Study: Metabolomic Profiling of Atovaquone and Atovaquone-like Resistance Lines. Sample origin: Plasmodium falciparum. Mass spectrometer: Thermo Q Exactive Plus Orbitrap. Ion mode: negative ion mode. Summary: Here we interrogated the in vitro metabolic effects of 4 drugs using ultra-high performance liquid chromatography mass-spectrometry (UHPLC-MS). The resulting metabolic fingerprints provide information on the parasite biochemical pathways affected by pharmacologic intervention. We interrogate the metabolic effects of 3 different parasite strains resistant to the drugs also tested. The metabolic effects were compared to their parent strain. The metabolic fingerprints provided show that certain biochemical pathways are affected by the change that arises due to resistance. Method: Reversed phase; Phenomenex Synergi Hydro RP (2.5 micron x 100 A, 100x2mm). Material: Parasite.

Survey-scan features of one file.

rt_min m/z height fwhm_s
18.63 434.310 1.3e5 6
18.63 527.390 1.1e5 8
18.63 342.265 9.6e4 6
18.63 390.284 9.4e4 14
18.63 387.177 8.8e4 6
18.63 440.302 8.1e4 10
18.63 261.171 6.9e4 12
18.63 438.286 5.8e4 6
18.63 424.355 5.7e4 10
18.63 433.314 5.6e4 7
18.63 428.302 5.1e4 14
18.64 424.307 2.3e5 8
18.64 303.193 1.5e5 15
18.64 404.227 1.2e5 9
18.64 387.250 7.9e4 19
18.64 403.231 5.8e4 6
18.66 322.239 4.9e4 8
18.67 395.292 2.8e5 11
18.67 510.391 2.4e5 8
18.67 582.449 1.5e5 13
18.67 371.292 1.3e5 17
18.67 442.318 1.1e5 11
18.67 581.418 1.0e5 8
18.67 443.349 9.3e4 25
18.67 408.276 4.7e4 4
18.67 265.192 4.6e4 6
18.68 283.239 3.2e5 8
18.68 309.171 6.3e4 8
18.68 321.213 5.8e4 6
18.69 393.240 7.0e4 14
18.70 269.140 1.1e5 7
18.70 565.423 1.1e5 6
18.70 279.160 5.8e4 6
18.70 583.434 5.0e4 13
18.71 388.232 2.5e5 8
18.71 293.187 1.3e5 14
18.71 351.229 1.1e5 19
18.71 387.236 1.1e5 8
18.71 310.167 1.1e5 22
18.71 345.219 8.3e4 8
18.71 369.980 6.4e4 5
18.71 352.286 6.3e4 6
18.71 567.439 4.6e4 8
18.72 293.164 7.4e4 7
18.72 265.127 5.2e4 18
18.72 335.169 4.9e4 8
18.72 417.297 4.9e4 9
18.73 310.275 2.7e5 6
18.73 298.166 2.0e5 8
18.73 317.208 1.6e5 8
18.73 406.279 1.4e5 18
18.73 427.986 1.4e5 5
18.73 363.229 1.1e5 9
18.73 262.145 9.6e4 6
18.73 347.211 8.8e4 6
18.73 414.298 6.9e4 16
18.73 309.182 6.8e4 7
18.73 297.147 6.5e4 5
18.73 415.354 6.3e4 11
18.73 458.405 6.3e4 25
18.73 405.283 5.8e4 22
18.73 337.214 5.3e4 64
18.73 388.196 4.9e4 11
18.73 388.245 4.6e4 9
18.74 311.234 2.9e5 19
18.74 251.213 2.8e5 6
18.75 250.181 1.7e5 17
18.75 338.198 1.3e5 30
18.75 482.360 1.0e5 13
18.75 444.333 4.8e4 23
18.76 304.213 1.8e5 8
18.76 340.286 1.1e5 11
18.76 513.391 7.1e4 40
18.76 291.185 6.9e4 13
18.76 386.291 5.0e4 12
18.76 361.243 4.8e4 7
18.76 298.221 4.7e4 12
18.77 255.208 2.6e5 12
18.77 500.371 9.2e4 7
18.77 340.249 5.9e4 7
18.78 511.375 2.3e5 36
18.78 471.344 1.8e5 16
18.78 308.260 1.6e5 6
18.78 527.406 1.3e5 7
18.78 453.334 1.2e5 8
18.78 495.381 1.0e5 6
18.78 543.402 7.7e4 6
18.78 362.230 7.3e4 7
18.78 338.270 5.9e4 8
18.78 278.153 5.9e4 6
18.79 335.211 3.2e5 8
18.79 445.187 2.4e5 6
18.79 347.204 2.3e5 6
18.79 251.096 2.3e5 5
18.79 542.417 2.2e5 6
18.79 541.386 1.8e5 7
18.79 271.203 1.5e5 15
18.79 402.286 8.1e4 9
18.79 498.392 6.8e4 6
18.79 491.311 5.7e4 6
